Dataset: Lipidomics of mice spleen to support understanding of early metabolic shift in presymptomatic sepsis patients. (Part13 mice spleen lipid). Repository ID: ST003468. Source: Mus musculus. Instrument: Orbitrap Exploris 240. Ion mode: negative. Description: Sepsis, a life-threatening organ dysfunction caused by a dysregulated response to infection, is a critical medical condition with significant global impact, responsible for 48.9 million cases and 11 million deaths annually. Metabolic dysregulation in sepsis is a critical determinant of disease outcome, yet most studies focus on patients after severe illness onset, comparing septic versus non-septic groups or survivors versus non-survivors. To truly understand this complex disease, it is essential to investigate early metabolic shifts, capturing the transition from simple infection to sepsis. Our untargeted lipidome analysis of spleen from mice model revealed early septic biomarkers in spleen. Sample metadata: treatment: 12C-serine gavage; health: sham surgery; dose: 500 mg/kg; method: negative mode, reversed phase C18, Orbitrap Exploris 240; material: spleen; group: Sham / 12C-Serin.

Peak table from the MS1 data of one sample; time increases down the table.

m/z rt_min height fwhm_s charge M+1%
837.490 3.15 1.5e5 3 - -
377.273 3.15 1.4e5 12 - -
839.488 3.15 1.3e5 3 - -
706.185 3.15 1.3e5 5 1 29
508.281 3.15 1.2e5 3 - -
248.960 3.15 1.2e5 8 - -
638.198 3.15 1.2e5 5 - -
1469.181 3.15 1.1e5 3 - -
780.520 3.15 1.1e5 3 - -
519.186 3.15 1.1e5 4 - -
762.425 3.15 1.0e5 3 - -
440.223 3.15 1.0e5 4 - -
397.226 3.15 1.0e5 4 - -
381.231 3.15 9.9e4 4 - -
836.142 3.15 9.9e4 5 1 51
277.184 3.16 6.2e5 5 1 13
403.306 3.16 5.6e5 4 1 25
523.252 3.16 3.1e5 7 1 31
457.297 3.16 2.8e5 7 1 33
541.257 3.16 2.7e5 7 1 21
305.215 3.16 2.7e5 5 - -
353.200 3.16 1.8e5 5 1 38
731.065 3.16 1.5e5 4 - -
762.139 3.16 1.3e5 5 1 31
732.066 3.16 1.2e5 3 1 73
343.994 3.16 1.1e5 11 - -
830.127 3.16 1.1e5 6 - -
859.571 3.16 1.1e5 5 1 54
316.887 3.16 1.0e5 7 - -
446.845 3.16 1.0e5 8 - -
371.066 3.17 2.0e5 5 1 27
1005.499 3.17 1.4e5 4 1 57
491.359 3.17 1.1e5 7 1 35
583.138 3.18 7.0e5 8 1 36
461.116 3.18 1.5e5 9 - -
861.458 3.18 1.4e5 5 - -
373.045 3.19 6.7e5 8 1 31
235.926 3.19 4.1e5 16 - -
249.978 3.19 3.6e5 11 - -
299.026 3.19 2.1e5 5 - -
597.079 3.19 1.9e5 3 1 43
225.897 3.19 1.5e5 6 - -
231.932 3.19 1.4e5 20 - -
860.461 3.19 1.2e5 5 - -
560.182 3.19 1.0e5 5 - -
486.159 3.20 3.5e5 3 1 26
480.170 3.20 2.1e5 3 - -
505.172 3.20 1.9e5 4 - -
239.949 3.20 1.8e5 4 - -
522.136 3.21 7.4e5 4 1 23
541.149 3.21 3.0e5 3 1 32
516.147 3.21 1.9e5 3 - -
545.272 3.21 1.4e5 5 - -
709.095 3.21 9.8e4 3 - -
493.242 3.22 3.9e5 17 1 28
502.137 3.22 2.0e5 5 - -
754.076 3.22 1.3e5 10 1 65
512.166 3.22 1.3e5 24 - -
346.018 3.22 1.2e5 17 - -
684.059 3.23 4.2e5 5 1 52
676.028 3.23 3.1e5 5 1 61
463.095 3.23 2.4e5 3 - -
585.138 3.23 1.3e5 2 - -
674.128 3.25 7.3e5 4 1 52
710.050 3.25 7.2e5 3 1 55
657.137 3.25 6.7e5 3 1 59
567.088 3.25 2.5e5 4 1 43
684.090 3.25 2.0e5 4 - -
593.123 3.25 1.5e5 6 - -
737.991 3.26 5.3e5 3 - -
203.087 3.26 5.1e5 5 - -
203.074 3.26 2.2e5 4 - -
699.107 3.26 1.4e5 3 1 65
252.997 3.26 1.2e5 14 - -
649.130 3.27 7.9e5 3 1 50
668.033 3.27 5.7e5 4 1 48
449.079 3.27 5.6e5 3 1 26
693.035 3.27 5.0e5 4 1 51
598.130 3.27 4.9e5 4 1 51
607.137 3.27 4.1e5 4 1 52
1125.188 3.27 3.9e5 3 1 95
683.006 3.27 3.8e5 3 1 53
722.009 3.27 3.3e5 4 1 33
730.039 3.27 3.2e5 3 1 39
1124.188 3.27 3.0e5 3 - -
720.010 3.27 3.0e5 5 1 69
678.061 3.27 2.8e5 4 1 50
623.109 3.27 2.5e5 4 1 45
701.084 3.27 2.3e5 3 - -
625.031 3.27 2.0e5 4 - -
491.090 3.27 1.8e5 3 - -
697.046 3.27 1.6e5 4 - -
626.106 3.27 1.3e5 3 - -
606.141 3.27 1.3e5 4 - -
861.338 3.27 1.0e5 3 - -
748.046 3.28 2.6e5 4 1 64
658.004 3.28 2.5e5 4 1 46
880.263 3.28 1.5e5 2 - -
626.031 3.28 1.4e5 4 - -
694.111 3.28 1.1e5 3 - -
746.045 3.29 1.9e5 10 - -
734.018 3.30 3.0e5 6 - -
736.016 3.30 2.5e5 5 1 57
299.002 3.30 2.3e5 31 - -
504.135 3.30 1.2e5 26 - -
210.950 3.32 5.4e5 32 - -
221.842 3.32 4.5e5 30 - -
256.955 3.32 4.4e5 33 - -
255.822 3.32 1.8e5 27 - -
261.892 3.32 1.6e5 26 - -
229.874 3.32 1.3e5 31 - -
215.868 3.33 2.5e5 32 - -
217.866 3.33 2.0e5 31 - -
731.067 3.33 1.6e5 4 - -
732.067 3.33 1.3e5 3 1 72
935.108 3.33 1.1e5 5 1 79
641.107 3.33 9.9e4 3 - -
219.845 3.35 6.4e5 31 - -
717.105 3.35 2.2e5 3 1 52
785.092 3.35 2.1e5 3 1 70
671.099 3.35 1.5e5 3 1 58
787.064 3.36 1.9e5 4 1 77
797.961 3.36 1.7e5 4 1 56
229.920 3.36 1.6e5 31 - -
795.963 3.36 1.5e5 4 1 68
805.992 3.36 1.2e5 3 1 73
492.109 3.37 1.4e5 11 - -
204.974 3.38 1.0e5 28 - -
257.819 3.39 1.9e5 30 - -
494.106 3.39 1.3e5 25 - -
341.049 3.41 2.4e5 30 - -
621.111 3.42 5.2e5 4 1 43
630.007 3.42 2.7e5 4 1 49
640.036 3.42 2.1e5 4 1 44
634.002 3.42 9.9e4 3 - -
581.140 3.43 1.1e5 5 - -
657.138 3.46 6.5e5 4 1 68
567.088 3.46 6.5e5 3 1 45
203.087 3.46 4.0e5 4 - -
769.031 3.46 3.0e5 5 1 68
593.121 3.46 2.2e5 4 - -
814.013 3.46 2.0e5 3 1 49
699.106 3.46 2.0e5 3 1 47
589.070 3.46 1.9e5 3 - -
796.009 3.46 1.9e5 4 1 50
594.122 3.46 1.8e5 4 1 20
735.018 3.46 1.7e5 5 - -
795.088 3.46 1.6e5 3 1 56
670.115 3.46 1.5e5 4 - -
773.971 3.46 1.2e5 4 1 75
203.074 3.46 1.1e5 5 - -
777.082 3.46 1.1e5 5 1 60
683.134 3.46 1.1e5 4 1 64
297.047 3.46 1.0e5 5 - -
759.003 3.47 5.1e5 4 1 43
1276.183 3.47 4.6e5 3 1 86
701.025 3.47 1.5e5 4 1 45
595.100 3.47 1.3e5 3 - -
771.109 3.47 1.2e5 5 1 71
590.069 3.47 1.2e5 3 - -
824.040 3.47 1.2e5 3 - -
696.147 3.47 1.1e5 4 - -
770.106 3.47 1.1e5 3 - -
711.070 3.47 1.0e5 7 - -
956.260 3.48 1.2e5 5 1 89
303.939 3.51 1.1e5 15 - -
221.889 3.51 1.1e5 25 - -
741.062 3.52 4.0e5 3 1 62
671.099 3.52 3.4e5 3 1 58
759.987 3.52 3.2e5 3 1 59
785.091 3.52 2.6e5 4 1 66
707.076 3.52 2.5e5 3 1 59
797.961 3.52 2.2e5 3 1 49
795.964 3.52 1.8e5 3 1 59
219.892 3.56 1.1e5 25 - -
681.078 3.58 3.6e5 4 1 57
689.974 3.58 2.0e5 4 1 51
700.002 3.58 1.7e5 4 1 59
621.111 3.62 2.5e5 4 1 48
630.007 3.62 1.4e5 4 1 43
640.036 3.62 1.2e5 4 1 43
418.071 3.63 1.1e5 13 - -
207.837 3.66 4.1e5 29 - -
205.840 3.66 3.8e5 29 - -
209.834 3.66 1.4e5 29 - -
416.074 3.67 1.2e5 14 - -
263.889 3.67 1.2e5 27 - -
791.486 3.69 1.3e5 3 1 46
823.062 3.72 5.4e5 7 1 48
870.048 3.72 5.3e5 7 1 64
869.052 3.72 4.4e5 7 - -
835.041 3.72 2.8e5 7 - -
815.152 3.72 2.1e5 7 - -
771.147 3.72 2.1e5 7 - -
865.502 3.73 8.7e5 3 1 49
843.148 3.73 3.9e5 7 1 71
790.177 3.73 2.8e5 4 - -
832.092 3.73 2.6e5 7 - -
638.833 3.73 2.3e5 5 - -
844.061 3.73 1.7e5 5 - -
321.904 3.73 1.4e5 12 - -
225.025 3.74 7.5e5 3 - -
849.123 3.74 5.7e5 5 1 51
754.177 3.74 5.2e5 3 - -
868.050 3.74 5.0e5 7 - -
203.074 3.74 4.1e5 4 - -
763.156 3.74 3.7e5 5 1 68
841.173 3.74 3.6e5 6 1 67
709.169 3.74 3.4e5 5 - -
813.102 3.74 3.3e5 5 - -
878.077 3.74 3.2e5 7 1 63
201.071 3.74 3.0e5 4 - -
834.041 3.74 3.0e5 8 - -
774.143 3.74 2.9e5 6 - -
775.065 3.74 2.7e5 3 - -
431.104 3.74 2.6e5 3 - -
710.170 3.74 2.5e5 4 - -
773.069 3.74 2.2e5 5 - -
774.069 3.74 1.8e5 3 - -
886.053 3.74 1.6e5 8 - -
826.101 3.74 1.5e5 5 - -
855.048 3.74 1.5e5 7 - -
816.071 3.75 4.3e5 6 1 45
797.165 3.75 3.4e5 5 1 68
783.098 3.75 3.3e5 5 1 64
507.121 3.75 2.8e5 5 - -
248.900 3.75 2.5e5 5 - -
815.102 3.75 2.5e5 3 - -
850.006 3.75 2.4e5 9 - -
896.082 3.75 2.3e5 4 1 85
433.101 3.75 2.2e5 4 - -
843.061 3.75 1.8e5 5 - -
772.147 3.75 1.7e5 7 - -
773.184 3.75 1.7e5 4 - -
227.492 3.75 1.5e5 6 - -
856.051 3.75 1.4e5 6 - -
854.048 3.75 1.4e5 10 - -
447.064 3.77 8.3e5 4 - -
357.014 3.77 5.6e5 4 - -
831.094 3.77 5.3e5 7 - -
806.042 3.77 3.6e5 8 1 56
773.142 3.77 2.5e5 7 - -
445.084 3.77 2.3e5 5 - -
1419.270 3.77 2.2e5 4 - -
449.062 3.77 2.1e5 3 - -
844.014 3.78 7.0e5 8 1 72
645.130 3.78 4.5e5 5 1 59
867.128 3.78 2.9e5 8 1 72
775.142 3.78 1.2e5 3 - -
831.043 3.79 5.6e5 8 1 77
443.247 3.79 5.0e5 5 1 38
669.119 3.79 4.1e5 3 1 48
1348.245 3.79 2.3e5 2 1 65
841.071 3.79 2.0e5 8 1 80
767.486 3.79 1.5e5 3 - -
729.115 3.79 1.1e5 3 - -
817.151 3.79 1.0e5 3 - -
736.016 3.80 5.3e5 3 1 65
754.075 3.80 5.2e5 4 1 66
591.118 3.80 1.1e5 5 - -
1181.340 3.80 1.1e5 2 - -
559.216 3.81 5.1e5 5 1 37
734.018 3.81 4.8e5 5 1 63
578.141 3.81 4.5e5 6 1 33
588.170 3.81 1.3e5 5 1 36
568.112 3.82 4.2e5 6 1 32
303.939 3.86 1.0e5 7 - -
755.115 3.88 6.5e5 4 1 66
774.039 3.88 6.0e5 4 1 70
784.068 3.88 5.0e5 4 1 69
341.049 3.88 2.2e5 13 1 13
721.126 3.89 2.9e5 3 1 57
748.146 3.89 1.7e5 4 1 64
217.866 3.91 2.1e5 54 - -
229.920 3.91 1.8e5 54 - -
263.889 3.91 1.4e5 10 - -
229.874 3.91 1.3e5 54 - -
346.018 3.91 1.1e5 14 - -
210.950 3.92 5.5e5 56 - -
256.955 3.92 4.8e5 14 - -
205.840 3.92 4.4e5 12 - -
207.837 3.92 4.2e5 12 - -
215.868 3.92 2.8e5 54 - -
299.002 3.92 2.7e5 12 - -
220.814 3.92 1.3e5 7 - -
239.949 3.92 1.2e5 37 - -
201.802 3.92 1.2e5 7 - -
231.917 3.92 1.1e5 36 - -
841.502 3.93 4.8e5 4 1 48
493.242 3.93 3.6e5 12 1 25
221.025 3.93 3.1e5 56 1 8
492.109 3.93 1.4e5 11 1 26
218.817 3.93 1.3e5 5 - -
721.148 3.93 1.1e5 3 1 60
715.125 3.94 7.6e5 4 1 65
783.113 3.95 2.0e5 5 1 59
502.138 3.95 1.9e5 12 1 27
831.094 3.95 1.6e5 5 1 64
221.842 3.96 4.4e5 13 - -
261.892 3.96 1.9e5 11 - -
744.047 3.97 1.3e5 5 - -
746.046 3.97 1.0e5 5 - -
867.517 4.01 2.9e5 4 1 42
671.099 4.02 3.9e5 3 1 55
297.047 4.02 2.3e5 9 1 24
445.238 4.02 1.4e5 4 1 29
225.897 4.02 1.3e5 55 - -
468.186 4.02 1.1e5 4 - -
803.104 4.03 6.4e5 4 1 64
641.107 4.03 5.3e5 3 1 55
383.189 4.03 4.4e5 4 1 37
448.099 4.03 4.4e5 5 1 20
505.051 4.03 4.3e5 3 1 41
454.134 4.03 4.0e5 4 1 26
667.141 4.03 3.1e5 4 1 63
402.163 4.03 3.0e5 5 1 33
519.103 4.03 2.9e5 4 1 49
221.889 4.03 2.2e5 9 - -
495.221 4.03 2.2e5 5 1 21
504.116 4.03 2.1e5 5 1 24
421.226 4.03 1.7e5 5 1 22
849.110 4.03 1.7e5 4 1 81
428.187 4.03 1.4e5 3 - -
203.087 4.03 1.3e5 12 - -
821.116 4.03 1.1e5 4 - -
283.264 4.03 1.1e5 4 - -
721.127 4.04 7.0e5 5 1 64
731.066 4.04 6.2e5 3 1 57
412.192 4.04 3.8e5 5 1 27
748.147 4.04 3.6e5 5 1 67
685.151 4.04 2.9e5 5 1 64
219.892 4.04 2.2e5 8 - -
744.136 4.04 1.4e5 5 1 69
365.884 4.04 1.1e5 28 - -
822.117 4.04 1.0e5 3 1 61
784.068 4.06 3.3e5 5 1 57
774.039 4.06 2.9e5 5 1 65
755.115 4.06 2.8e5 6 1 57
732.154 4.06 1.0e5 3 - -
655.159 4.07 3.9e5 7 1 59
725.121 4.07 2.8e5 17 - -
510.197 4.11 6.4e5 4 1 28
546.174 4.11 6.4e5 5 1 26
828.095 4.11 4.6e5 4 1 68
802.142 4.11 3.2e5 7 1 40
550.168 4.11 1.9e5 5 1 28
604.462 4.11 1.7e5 5 1 45
521.082 4.11 1.6e5 5 1 41
808.036 4.12 5.6e5 5 1 64
431.033 4.12 2.4e5 4 - -
432.033 4.12 1.1e5 3 - -
501.301 4.12 1.1e5 4 - -
504.135 4.12 1.0e5 40 - -
745.117 4.14 1.9e5 4 1 70
859.110 4.14 1.1e5 5 1 67
768.109 4.15 1.9e5 5 1 66
762.072 4.15 1.6e5 5 1 36
711.161 4.15 1.5e5 5 1 64
772.134 4.15 1.0e5 5 1 51
738.022 4.16 3.9e5 4 1 51
742.018 4.16 2.0e5 4 1 47
771.058 4.16 1.2e5 4 1 60
800.034 4.16 1.1e5 4 1 59
754.039 4.16 1.0e5 4 - -
744.048 4.17 2.3e5 11 1 74
726.122 4.17 1.6e5 14 1 71
734.019 4.17 1.4e5 7 1 58
803.103 4.18 1.7e5 4 1 75
743.486 4.18 9.9e4 5 1 37
843.517 4.23 1.4e5 5 1 53
861.489 4.27 1.1e5 5 1 51
257.819 4.28 2.0e5 54 - -
416.074 4.28 1.1e5 21 1 25
303.939 4.28 1.1e5 21 - -
834.005 4.31 1.6e5 4 1 66
815.081 4.31 1.3e5 4 1 80
867.517 4.34 2.1e5 5 1 51
854.497 4.34 1.9e5 4 1 47
798.128 4.34 1.4e5 8 - -
843.517 4.34 1.3e5 4 - -
574.451 4.35 1.1e5 3 1 31
819.517 4.36 3.3e5 5 1 52
789.144 4.36 2.1e5 7 1 75
920.002 4.36 1.7e5 7 1 41
908.975 4.36 1.5e5 7 1 78
938.090 4.36 1.3e5 7 1 87
934.066 4.36 1.2e5 7 - -
731.066 4.36 1.1e5 4 1 61
849.111 4.36 1.1e5 4 1 86
924.037 4.37 5.5e5 7 1 70
871.008 4.37 1.3e5 5 - -
263.889 4.37 1.2e5 24 - -
879.119 4.38 1.0e5 5 1 56
905.978 4.39 4.8e5 7 1 63
903.980 4.39 3.0e5 7 1 74
930.059 4.39 1.4e5 7 - -
965.992 4.39 1.1e5 8 - -
803.105 4.40 4.6e5 7 1 77
886.013 4.40 1.4e5 7 1 62
850.037 4.42 7.7e5 9 1 71
